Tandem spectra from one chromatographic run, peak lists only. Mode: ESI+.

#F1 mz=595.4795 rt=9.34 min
strong (>30%): 593.4864 595.4880
medium (5-30%): 107.9656 184.8927 226.9489 255.2232 292.1290 350.3739 358.2751 388.8530 430.9095 457.1401 481.3206 490.8780 525.3287 555.6008 558.8990 564.9097 566.3772 593.4191 593.6497 593.9261

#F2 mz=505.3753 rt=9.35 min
strong (>30%): 505.3827
medium (5-30%): 184.8884 226.9522 232.9522 233.1224 245.1590 279.1588 321.8636 362.9315 371.0298 371.1563 373.2336 426.3480 430.8971 501.8795 502.3465 502.3854 503.2653 503.3341 503.4413

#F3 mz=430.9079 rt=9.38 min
strong (>30%): 226.9496 294.9400 362.9242 429.3186
medium (5-30%): 112.9558 158.9622 184.8927 189.8620 213.8362 227.0049 254.9293 300.3004 311.2922 312.2970 315.9050 319.1466 325.7010 363.9234 364.9304 428.2298 428.3081 429.2395

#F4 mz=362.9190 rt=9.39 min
strong (>30%): 158.9604 226.9508
medium (5-30%): 211.9370 227.9535 243.0908 243.2634 278.7584 298.2105 298.7882 304.1203 329.2125 329.9858 333.0226 349.1472 360.0043 361.2085 361.2243 361.2320 361.3121
weak (<5%): 360.6957

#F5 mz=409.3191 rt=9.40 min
strong (>30%): 97.0240 118.0513 126.9764 216.9131 221.1784 296.7463 332.9154 360.8153 368.2477 404.9569 405.8506 407.2713 407.3549
medium (5-30%): 405.1773 406.7252

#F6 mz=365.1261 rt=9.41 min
strong (>30%): 120.0928 158.9649 226.9502 253.9053 362.6849 363.1665
medium (5-30%): 103.9928 130.9726 174.1217 204.8302 212.1033 212.8541 227.0421 232.0963 272.7085 295.9343 296.1295 299.2028 305.1293 307.1491 361.1855 363.2477

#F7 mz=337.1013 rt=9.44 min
strong (>30%): 337.1055
medium (5-30%): 125.0906 149.1353 158.9610 184.1638 202.9886 203.9709 211.0843 247.2357 288.0374 291.1569 321.3175 323.7982 335.1490 335.1818 335.2182

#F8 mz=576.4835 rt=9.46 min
strong (>30%): 164.9203 210.9213 306.8922 576.4886
medium (5-30%): 109.0997 138.9981 142.9373 342.9620 371.8349 414.0509 511.2747 521.2805 528.3707 535.3764 535.4536 536.3812 542.3610 542.8896 554.3998 558.4515 573.3933 574.4432

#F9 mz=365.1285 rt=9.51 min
strong (>30%): 158.9651 226.9533
medium (5-30%): 103.9523 182.1303 226.0239 227.7597 243.0943 284.8242 297.8277 362.7460 363.0645 363.2010 363.2882

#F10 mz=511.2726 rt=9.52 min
strong (>30%): 142.9398
medium (5-30%): 144.8502 144.9387 161.1344 226.9579 238.9510 254.1724 308.8056 314.8119 340.2777 441.2261 441.3056 477.8348 508.5643 509.2333 509.4624
weak (<5%): 412.0662

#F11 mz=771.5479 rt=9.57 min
strong (>30%): 226.9499 634.8776 771.5577
medium (5-30%): 240.2347 362.9251 430.9164 498.8965 566.6936 566.8798 586.2908 702.8663 720.2825 729.5156 748.1417 753.3607 754.0219 768.2048 768.4476 768.5310 769.0140 769.5189 769.5895

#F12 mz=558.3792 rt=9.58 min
strong (>30%): 158.9658 226.9548 256.2445 307.8572 420.8989 427.0009 439.3951 442.8228 469.8481 515.2584 523.3362 544.3232 555.3261 555.6608 555.7312 555.8401 556.3945 556.7310
medium (5-30%): 216.9157 277.1335 441.2829 523.0403

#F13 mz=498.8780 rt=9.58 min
strong (>30%): 226.9529
medium (5-30%): 158.9617 174.1293 175.7931 227.9527 228.9599 233.2222 246.1880 250.2488 250.2760 251.2132 252.8721 265.0097 283.2167 361.3514 362.9352 365.1398 382.9311 475.3952 478.4552
weak (<5%): 211.0723 394.9735

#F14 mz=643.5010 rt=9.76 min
strong (>30%): 195.0984 256.2416 283.2637 311.3000 430.9052 574.4531 578.9029 619.7285 620.7694 640.5836 641.4836 641.5771
medium (5-30%): 215.1286 487.3168 544.6443 547.7701 576.4830 610.4584 637.5031 641.1265 641.4188 641.8524

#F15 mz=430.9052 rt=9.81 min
strong (>30%): 226.9510
medium (5-30%): 140.0609 151.9363 158.9626 174.1296 227.9615 228.9475 242.8738 267.2701 291.1637 294.9348 311.2817 312.2807 312.3053 362.9338 365.1340 366.1349 428.2364 428.3352 428.3641 429.3104 429.3904

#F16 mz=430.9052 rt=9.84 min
strong (>30%): 226.9530 227.9502 362.9238
medium (5-30%): 100.9967 156.0361 158.9630 177.8420 184.2179 198.9707 272.1043 292.9223 294.9421 295.0039 295.0885 311.2971 362.2077 365.1265 428.3725 429.2256 429.2545 429.3493 429.3823

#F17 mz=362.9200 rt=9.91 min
strong (>30%): 226.9513
medium (5-30%): 90.9770 120.0207 158.9628 168.9032 227.0178 293.1635 313.2129 334.8934 361.1390 361.1958 361.3111
weak (<5%): 240.0219 267.0613 295.0853 359.8358

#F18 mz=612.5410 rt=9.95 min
strong (>30%): 226.9544 227.2004 255.2319 283.2620 283.3167 307.3121 323.2959 337.1731 339.2852 345.2096 356.0734 415.0104 515.8586 541.2849 544.9818 572.8593 590.0886 609.4299 612.5477
medium (5-30%): 608.7022 609.5176 610.5647

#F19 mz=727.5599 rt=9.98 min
strong (>30%): 480.6735 669.2198 727.5670
medium (5-30%): 226.9552 227.9543 320.9208 372.2299 390.2960 419.2058 590.4520 591.8312 594.8176 619.5193 660.8229 673.5621 677.1310 684.7919 687.4664 691.0352 697.9694 720.9767 724.4960

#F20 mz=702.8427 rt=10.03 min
strong (>30%): 226.9590 430.9183 560.8907
medium (5-30%): 147.9539 149.9457 173.1826 239.0856 242.9387 263.2341 294.9488 344.8445 362.9264 365.1184 429.4230 452.2335 490.4102 498.9093 524.7901 689.0912 694.4307 696.8350 702.8401

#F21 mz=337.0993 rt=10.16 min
strong (>30%): 294.2143 335.2215 337.1026
medium (5-30%): 152.9412 162.9377 193.1377 235.2755 247.2104 302.9150 312.9137 318.8743 335.1450

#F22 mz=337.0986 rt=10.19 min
strong (>30%): 256.7547 272.8793 337.1036
medium (5-30%): 106.9587 107.0863 153.1308 202.7815 234.9247 250.8413 256.1459 275.9389 277.1470 277.9163 300.8540 310.9172 325.4044 334.9010 335.1779

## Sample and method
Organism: Homo sapiens
Instrument: maXis
Extract: ethanol-water (1:1)
Method: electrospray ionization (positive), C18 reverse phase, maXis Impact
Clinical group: healthy
Material: skin swab
Dataset: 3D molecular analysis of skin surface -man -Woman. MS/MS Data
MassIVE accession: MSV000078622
